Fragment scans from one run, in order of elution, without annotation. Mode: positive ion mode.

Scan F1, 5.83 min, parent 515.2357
'105.004','16'|'107.967','20'|'108.054','21'|'114.989','20'|'115.022','32'|'143.018','100'|'160.902','20'|'161.027','19'|'203.075','21'|'209.080','19'|'213.039','17'|'249.189','18'|'251.194','15'|'252.885','16'|'341.000','21'|'370.795','16'|'371.826','14'|'394.177','17'

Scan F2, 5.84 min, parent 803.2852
'129.992','5'|'203.044','5'|'234.087','5'|'239.976','5'|'243.942','6'|'284.087','5'|'308.760','5'|'391.909','5'|'464.814','7'|'499.793','5'|'507.583','6'|'524.127','7'|'532.999','5'|'537.392','100'|'538.399','29'|'539.402','16'|'540.400','6'|'616.822','6'

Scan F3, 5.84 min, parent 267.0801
'98.985','100'|'99.038','7'|'105.071','3'|'115.062','30'|'151.863','13'|'198.913','26'|'207.091','23'

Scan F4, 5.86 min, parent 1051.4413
'199.056','2'|'297.183','2'|'318.381','2'|'371.285','2'|'408.191','2'|'408.844','2'|'424.842','2'|'430.745','2'|'431.741','2'|'517.477','2'|'535.312','2'|'537.394','100'|'538.398','35'|'539.397','10'|'556.850','2'|'681.782','2'|'749.776','2'|'878.670','2'

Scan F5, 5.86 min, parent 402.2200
'102.049','17'|'120.020','18'|'182.183','12'|'223.919','12'|'230.078','14'|'240.979','11'|'272.024','12'|'276.894','10'|'283.264','100'|'284.262','24'|'286.080','10'|'286.258','7'|'287.779','4'|'322.314','11'|'328.157','10'|'371.051','11'

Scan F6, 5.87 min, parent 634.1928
'105.072','36'|'135.078','90'|'178.117','30'|'246.832','40'|'324.791','27'|'342.944','37'|'396.252','100'|'396.896','42'|'397.263','29'|'408.989','37'|'409.835','28'|'414.262','29'|'447.232','29'|'476.841','26'|'500.287','32'|'517.097','30'|'537.405','27'|'616.409','26'

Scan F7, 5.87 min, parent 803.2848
'266.284','12'|'287.199','13'|'302.798','15'|'315.048','12'|'393.901','11'|'408.217','13'|'423.214','11'|'437.129','18'|'537.388','100'|'537.470','16'|'538.400','52'|'539.385','15'|'587.048','11'|'603.621','22'|'617.242','13'|'633.081','12'|'698.666','14'|'790.288','11'

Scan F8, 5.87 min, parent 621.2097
'146.091','38'|'168.937','42'|'286.945','34'|'407.148','35'|'411.150','34'|'413.137','33'|'434.873','40'|'461.892','41'|'494.782','34'|'531.360','33'|'533.978','43'|'537.400','100'|'538.377','34'|'538.411','34'|'551.336','30'|'562.948','31'|'573.142','30'|'579.336','32'

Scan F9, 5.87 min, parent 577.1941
'135.080','86'|'143.031','77'|'188.950','62'|'211.088','89'|'240.956','62'|'268.950','75'|'281.103','52'|'330.852','55'|'340.152','32'|'349.167','64'|'371.155','45'|'379.142','50'|'382.357','66'|'422.879','100'|'441.200','64'|'449.010','57'|'560.053','77'|'575.374','71'

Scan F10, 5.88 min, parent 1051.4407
'158.974','2'|'215.810','2'|'335.393','2'|'369.206','2'|'378.131','2'|'387.457','2'|'389.053','2'|'397.182','2'|'398.810','2'|'402.375','2'|'435.869','2'|'535.285','2'|'537.395','100'|'537.977','2'|'538.264','2'|'538.395','35'|'539.399','13'|'540.388','3'

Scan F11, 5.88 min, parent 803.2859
'274.241','16'|'291.202','10'|'458.425','14'|'488.221','12'|'489.140','11'|'515.139','12'|'526.097','10'|'537.036','11'|'537.394','100'|'538.394','30'|'539.363','15'|'539.398','15'|'552.327','12'|'637.340','14'|'647.641','12'|'670.062','10'|'719.344','11'|'801.337','11'

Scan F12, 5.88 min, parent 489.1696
'131.078','64'|'151.148','61'|'160.140','70'|'171.106','70'|'190.960','64'|'232.971','68'|'240.960','61'|'250.995','75'|'287.141','80'|'357.137','68'|'365.154','75'|'367.155','59'|'383.147','63'|'403.126','88'|'419.189','100'|'423.170','71'|'487.307','73'|'487.364','61'

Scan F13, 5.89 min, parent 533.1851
'94.961','100'|'111.045','78'|'133.032','51'|'138.968','71'|'143.020','65'|'175.039','82'|'216.981','65'|'221.010','93'|'250.180','76'|'297.180','62'|'345.976','53'|'386.177','69'|'392.157','78'|'403.182','78'|'460.422','80'|'468.227','60'|'489.836','76'|'521.196','60'

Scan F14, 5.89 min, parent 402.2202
'106.040','12'|'107.965','38'|'145.978','50'|'164.119','11'|'210.051','33'|'242.824','50'|'251.999','5'|'252.028','29'|'257.131','48'|'283.169','34'|'283.266','100'|'284.263','60'|'284.896','22'|'286.187','26'|'317.217','38'|'334.213','59'|'338.249','36'|'399.319','39'

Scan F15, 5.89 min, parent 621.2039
'212.885','48'|'216.981','70'|'226.956','48'|'241.919','54'|'242.929','52'|'242.960','49'|'279.084','48'|'322.836','52'|'325.107','56'|'352.145','67'|'354.937','60'|'409.141','96'|'409.183','62'|'413.154','59'|'471.216','54'|'537.386','100'|'577.371','53'|'578.347','53'

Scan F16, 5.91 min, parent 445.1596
'138.978','60'|'163.026','34'|'177.120','100'|'178.965','59'|'186.841','31'|'194.966','19'|'201.049','57'|'217.107','66'|'257.922','24'|'357.159','91'|'363.131','66'|'379.138','57'|'382.778','34'|'383.151','43'|'384.118','38'|'419.028','40'|'437.187','57'|'443.309','55'

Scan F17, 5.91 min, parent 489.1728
'177.001','87'|'240.991','98'|'252.132','87'|'253.093','85'|'258.991','60'|'311.114','62'|'313.157','87'|'331.261','60'|'365.148','72'|'371.162','58'|'384.165','100'|'401.159','70'|'419.166','72'|'419.403','68'|'421.153','60'|'446.188','57'|'460.272','91'|'487.292','87'

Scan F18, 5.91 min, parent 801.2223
'133.089','18'|'154.011','18'|'291.205','27'|'371.151','18'|'373.162','23'|'396.944','21'|'409.243','18'|'466.540','28'|'510.155','21'|'515.111','18'|'537.397','79'|'538.390','100'|'584.158','24'|'637.289','24'|'693.985','23'|'709.067','19'|'738.856','21'|'797.521','20'

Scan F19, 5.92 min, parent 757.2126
'135.001','92'|'162.052','79'|'230.114','79'|'235.202','75'|'270.873','67'|'273.131','90'|'359.197','69'|'365.395','79'|'391.660','100'|'397.848','67'|'418.808','98'|'419.227','100'|'433.417','67'|'495.907','73'|'547.705','75'|'566.121','73'|'625.801','85'|'737.893','94'

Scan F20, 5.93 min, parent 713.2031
'135.004','53'|'146.884','52'|'210.112','56'|'289.161','56'|'290.863','56'|'353.146','69'|'356.896','53'|'359.084','74'|'371.167','66'|'376.002','100'|'378.983','82'|'409.203','53'|'449.824','64'|'459.771','53'|'494.813','58'|'583.268','64'|'697.798','77'|'711.502','55'

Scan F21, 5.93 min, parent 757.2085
'147.959','59'|'165.099','81'|'230.106','83'|'241.028','61'|'306.941','57'|'345.906','70'|'370.158','57'|'371.162','96'|'377.176','81'|'436.863','59'|'444.748','85'|'449.267','87'|'473.297','100'|'502.836','70'|'535.206','57'|'537.391','61'|'539.774','96'|'645.020','70'

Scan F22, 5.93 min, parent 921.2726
'177.072','6'|'229.973','6'|'281.303','5'|'328.972','5'|'347.384','6'|'350.988','7'|'407.182','100'|'408.185','19'|'409.186','12'|'440.874','6'|'453.958','9'|'537.395','35'|'538.397','11'|'627.984','5'|'677.967','6'|'678.040','7'|'790.006','10'|'921.279','6'

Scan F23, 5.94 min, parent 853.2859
'107.971','50'|'169.025','58'|'217.078','70'|'218.926','60'|'267.158','46'|'304.720','62'|'317.200','53'|'333.199','49'|'337.106','54'|'337.254','46'|'338.103','63'|'339.231','47'|'341.949','55'|'371.178','77'|'454.806','56'|'535.124','47'|'537.383','100'|'851.474','50'

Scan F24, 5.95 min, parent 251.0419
'103.056','32'|'104.056','26'|'105.071','30'|'133.067','100'|'134.071','20'|'159.981','24'|'191.076','20'|'192.071','20'|'218.076','24'|'234.129','25'|'248.144','21'

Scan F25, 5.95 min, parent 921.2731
'139.015','5'|'251.059','5'|'315.359','5'|'373.986','6'|'406.230','5'|'407.181','100'|'408.187','26'|'409.197','5'|'409.847','5'|'413.692','5'|'462.098','5'|'487.171','5'|'504.096','5'|'537.395','47'|'538.397','9'|'657.947','5'|'677.978','10'|'789.975','9'

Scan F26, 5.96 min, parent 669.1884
'112.046','82'|'142.064','67'|'155.054','69'|'157.082','74'|'170.004','64'|'170.095','79'|'183.108','90'|'199.094','75'|'200.097','72'|'215.087','79'|'243.119','100'|'316.198','69'|'347.169','74'|'369.206','64'|'423.677','74'|'439.154','74'|'473.232','64'|'653.057','69'

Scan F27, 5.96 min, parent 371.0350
'106.077','74'|'145.102','18'|'157.102','55'|'165.135','61'|'170.111','34'|'171.018','43'|'186.026','51'|'204.931','45'|'218.982','35'|'242.021','32'|'242.982','51'|'283.258','100'|'284.273','49'|'345.203','44'|'350.269','36'|'351.018','39'|'367.136','13'|'369.286','43'

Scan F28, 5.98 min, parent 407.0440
'113.091','47'|'133.064','45'|'135.115','32'|'143.021','5'|'149.121','35'|'151.074','51'|'188.917','37'|'215.220','15'|'245.115','56'|'245.991','68'|'254.997','45'|'261.100','29'|'261.982','36'|'293.179','35'|'319.223','33'|'351.156','57'|'405.182','100'|'405.259','38'

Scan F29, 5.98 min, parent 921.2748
'256.008','24'|'321.932','27'|'342.925','24'|'406.233','100'|'407.185','57'|'408.192','41'|'408.250','41'|'537.396','45'|'538.392','90'|'539.389','49'|'565.981','36'|'585.173','22'|'675.984','22'|'677.971','31'|'681.190','27'|'698.897','26'|'789.978','69'|'790.995','34'

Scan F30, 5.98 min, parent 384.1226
'95.085','24'|'98.099','20'|'103.057','19'|'105.076','36'|'131.085','40'|'133.066','100'|'133.104','21'|'135.081','24'|'145.101','22'|'156.103','25'|'157.097','23'|'187.151','29'|'215.148','35'|'216.990','23'|'219.127','22'|'268.005','28'|'367.246','20'|'368.254','21'

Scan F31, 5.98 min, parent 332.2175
'99.044','22'|'153.136','29'|'192.846','31'|'204.114','20'|'216.835','20'|'221.964','18'|'233.095','22'|'240.271','100'|'241.266','23'|'332.218','17'

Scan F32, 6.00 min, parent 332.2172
'105.073','35'|'183.043','12'|'240.267','100'|'241.271','30'|'243.072','17'|'250.907','14'|'258.988','23'|'266.882','14'|'268.842','23'|'273.151','22'|'274.069','25'

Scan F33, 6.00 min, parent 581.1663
'112.054','57'|'184.111','45'|'240.960','46'|'243.106','44'|'347.172','55'|'356.802','48'|'359.129','100'|'383.662','55'|'384.169','50'|'387.194','54'|'400.242','57'|'401.150','48'|'407.843','50'|'413.849','54'|'437.195','59'|'437.936','46'|'499.610','52'|'505.611','48'

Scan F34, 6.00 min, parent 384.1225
'131.087','49'|'133.068','100'|'134.957','37'|'135.082','43'|'154.081','57'|'187.146','53'|'201.088','29'|'249.915','49'|'273.072','5'|'295.042','55'|'300.924','54'|'320.262','40'|'324.321','36'|'331.738','5'|'353.105','32'|'366.278','40'

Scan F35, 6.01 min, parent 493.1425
'99.054','29'|'142.068','33'|'154.994','30'|'259.112','30'|'268.327','29'|'280.762','27'|'302.009','29'|'324.160','32'|'379.901','32'|'382.042','27'|'385.156','31'|'392.231','29'|'401.166','56'|'407.176','41'|'419.179','100'|'420.198','28'|'421.177','29'|'487.135','27'

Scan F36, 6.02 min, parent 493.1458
'155.063','100'|'171.059','88'|'174.066','50'|'201.021','52'|'217.048','52'|'227.036','68'|'233.083','51'|'342.807','63'|'355.191','54'|'367.166','68'|'401.178','55'|'405.030','51'|'408.172','61'|'419.173','74'|'420.186','57'|'429.275','51'|'435.138','62'|'454.224','77'

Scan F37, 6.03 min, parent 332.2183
'118.980','32'|'127.017','49'|'141.036','39'|'149.092','15'|'219.042','46'|'240.267','100'|'241.272','25'|'330.186','39'

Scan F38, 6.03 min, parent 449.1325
'133.059','76'|'194.930','55'|'212.052','60'|'227.973','54'|'240.976','55'|'261.045','67'|'269.986','52'|'288.011','55'|'306.181','78'|'351.131','69'|'365.140','72'|'369.138','57'|'385.340','75'|'387.139','88'|'405.161','100'|'421.124','55'|'423.197','66'|'447.374','63'

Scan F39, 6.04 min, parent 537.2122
'111.035','51'|'112.054','49'|'112.957','52'|'164.103','53'|'184.936','47'|'185.835','49'|'234.995','84'|'238.978','52'|'359.137','71'|'363.130','54'|'370.196','58'|'371.162','100'|'382.073','47'|'386.431','62'|'398.841','52'|'401.185','58'|'428.442','49'|'535.319','61'

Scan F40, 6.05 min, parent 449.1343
'131.085','69'|'199.087','91'|'241.959','95'|'285.110','75'|'307.034','76'|'309.176','80'|'350.283','82'|'351.137','75'|'359.238','75'|'365.151','98'|'371.159','71'|'377.187','80'|'385.150','100'|'401.660','76'|'405.146','78'|'419.154','89'|'437.187','78'|'447.299','89'

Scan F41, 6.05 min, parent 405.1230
'131.085','73'|'133.071','61'|'145.099','66'|'159.114','49'|'172.005','78'|'179.000','95'|'193.978','68'|'207.818','47'|'248.137','100'|'254.288','61'|'260.001','47'|'270.931','46'|'283.260','66'|'284.268','63'|'288.048','98'|'339.131','42'|'387.154','64'|'400.420','34'

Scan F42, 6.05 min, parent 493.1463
'107.969','84'|'111.043','64'|'197.103','80'|'235.135','73'|'236.082','100'|'236.988','75'|'271.004','78'|'291.015','93'|'343.315','73'|'365.132','87'|'383.167','67'|'384.165','65'|'401.165','89'|'420.178','65'|'421.234','84'|'424.197','76'|'428.508','71'|'437.191','73'

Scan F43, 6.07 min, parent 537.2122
'111.047','80'|'133.979','69'|'135.004','67'|'195.077','71'|'216.981','71'|'234.995','87'|'272.165','84'|'307.691','69'|'322.267','91'|'332.999','67'|'359.688','75'|'370.208','75'|'371.170','75'|'386.180','100'|'401.178','87'|'424.681','98'|'469.157','87'|'534.267','89'

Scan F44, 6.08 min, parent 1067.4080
'135.001','30'|'313.185','32'|'357.144','46'|'371.150','38'|'372.154','56'|'373.150','27'|'385.172','38'|'478.001','35'|'551.120','26'|'553.373','100'|'554.366','64'|'557.122','31'|'560.278','26'|'608.172','31'|'710.074','27'|'799.996','34'|'850.498','42'|'944.927','41'

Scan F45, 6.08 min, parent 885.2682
'122.995','23'|'145.027','27'|'239.064','26'|'284.996','24'|'300.893','26'|'301.217','23'|'371.164','100'|'372.163','42'|'373.168','40'|'457.905','23'|'505.763','24'|'539.390','28'|'543.387','24'|'557.822','30'|'578.118','24'|'669.387','22'|'672.919','32'|'744.650','22'

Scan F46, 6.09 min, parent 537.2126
'145.009','59'|'159.114','58'|'183.106','58'|'198.992','58'|'232.097','75'|'236.992','81'|'241.115','75'|'316.707','61'|'355.244','73'|'368.820','70'|'369.203','91'|'371.173','100'|'371.209','61'|'385.165','75'|'395.008','80'|'417.470','64'|'504.811','77'|'535.027','64'

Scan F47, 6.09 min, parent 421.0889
'141.093','15'|'146.982','52'|'147.981','22'|'172.850','16'|'187.015','16'|'203.055','21'|'221.062','20'|'247.145','13'|'250.142','16'|'279.241','12'|'280.976','24'|'314.099','15'|'321.139','100'|'321.370','13'|'322.136','11'|'343.667','11'|'365.144','11'|'419.175','15'

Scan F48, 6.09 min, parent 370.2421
'100.111','99'|'105.069','11'|'117.075','9'|'118.079','12'|'141.161','11'|'142.115','12'|'142.159','100'|'143.162','14'|'151.145','10'|'161.129','11'|'183.048','12'|'202.180','23'|'203.188','13'|'204.174','15'|'295.111','10'|'324.337','10'|'327.206','11'|'348.220','10'

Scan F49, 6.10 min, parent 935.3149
'135.013','6'|'146.980','5'|'203.041','5'|'203.064','5'|'212.009','5'|'221.055','13'|'268.112','5'|'321.145','15'|'322.149','6'|'371.160','9'|'419.187','22'|'420.186','5'|'421.233','100'|'422.232','30'|'423.264','6'|'443.138','5'|'479.574','6'|'537.394','8'

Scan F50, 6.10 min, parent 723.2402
'135.117','54'|'176.945','60'|'243.007','50'|'270.958','70'|'290.154','47'|'311.206','59'|'357.254','56'|'371.163','100'|'384.158','57'|'399.984','60'|'419.167','66'|'448.243','53'|'504.798','56'|'531.158','51'|'537.408','66'|'541.311','63'|'566.956','69'|'646.386','50'

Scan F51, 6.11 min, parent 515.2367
'104.963','17'|'105.004','61'|'105.026','18'|'106.005','17'|'115.024','42'|'118.135','15'|'124.952','22'|'130.091','15'|'133.032','16'|'143.016','100'|'161.025','17'|'241.059','20'|'250.926','18'|'324.870','15'|'329.205','15'|'357.133','16'|'452.318','15'|'457.203','15'

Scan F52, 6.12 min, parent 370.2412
'100.113','38'|'101.120','8'|'113.134','8'|'117.073','8'|'142.128','8'|'142.160','100'|'143.161','14'|'144.174','11'|'156.098','7'|'171.015','7'|'175.010','7'|'190.013','7'|'199.036','6'|'202.179','27'|'260.146','6'|'261.020','6'|'324.328','10'|'325.329','7'

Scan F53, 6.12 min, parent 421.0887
'126.953','13'|'146.987','44'|'149.026','24'|'159.034','22'|'203.056','41'|'203.995','24'|'221.052','36'|'321.149','100'|'322.150','44'|'333.373','3'|'357.152','27'|'377.160','43'|'383.144','22'|'406.157','23'|'417.209','29'|'419.194','26'

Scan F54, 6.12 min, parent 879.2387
'97.049','7'|'107.964','8'|'188.903','7'|'201.210','6'|'216.992','6'|'243.106','6'|'357.150','7'|'362.938','6'|'365.136','100'|'366.141','34'|'367.113','7'|'367.153','6'|'523.106','7'|'537.394','23'|'538.396','13'|'540.399','6'|'696.206','7'|'752.907','7'

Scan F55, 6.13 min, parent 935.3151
'129.985','23'|'146.979','33'|'146.997','18'|'242.229','15'|'246.744','15'|'321.149','17'|'322.142','18'|'373.259','17'|'389.143','15'|'419.183','100'|'420.349','17'|'420.786','19'|'421.230','38'|'422.248','23'|'423.255','15'|'424.370','16'|'539.407','18'|'770.782','18'

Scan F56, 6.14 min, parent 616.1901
'103.055','2'|'105.071','7'|'120.058','2'|'135.081','100'|'136.084','10'|'137.082','1'|'164.119','2'|'176.106','5'|'178.117','1'|'240.961','3'|'262.178','3'|'384.255','2'|'396.254','51'|'397.255','12'|'398.262','3'|'399.266','2'|'482.321','2'|'577.335','2'

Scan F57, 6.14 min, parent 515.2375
'104.999','13'|'106.995','19'|'115.020','47'|'132.949','14'|'133.033','16'|'135.027','14'|'143.016','100'|'144.015','14'|'145.054','11'|'161.028','14'|'220.948','16'|'269.000','12'|'273.122','14'|'273.201','12'|'311.122','15'|'359.217','14'|'363.169','13'|'440.189','12'

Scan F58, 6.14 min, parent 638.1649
'105.053','21'|'135.081','44'|'178.122','21'|'186.088','27'|'241.115','20'|'255.140','21'|'288.901','18'|'313.194','18'|'328.868','18'|'362.246','23'|'396.258','55'|'406.237','100'|'502.069','23'|'594.387','38'|'604.238','18'|'621.041','19'|'635.425','19'|'636.445','35'

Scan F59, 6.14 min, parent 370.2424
'96.103','17'|'100.111','52'|'101.113','31'|'131.085','30'|'142.083','32'|'142.160','100'|'143.164','64'|'144.008','21'|'159.117','24'|'199.048','22'|'201.001','15'|'202.175','31'|'211.919','18'|'283.279','28'|'300.059','18'|'324.304','18'|'327.197','21'|'368.430','31'

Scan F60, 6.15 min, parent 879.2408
'132.988','13'|'236.811','15'|'365.134','100'|'365.193','10'|'366.136','28'|'371.120','12'|'371.168','26'|'372.145','10'|'374.148','11'|'385.164','18'|'395.486','16'|'497.100','12'|'537.388','22'|'537.456','10'|'538.405','19'|'539.392','13'|'569.090','11'|'725.346','10'

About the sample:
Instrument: maXis
Method: Bruker maXis qTOF, C18, positive ESI, data-dependent MS/MS
Extract: methanol
Run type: standard
Material: BELLADONNINE
Project: Pretwick Phytochemical Library (NIH)
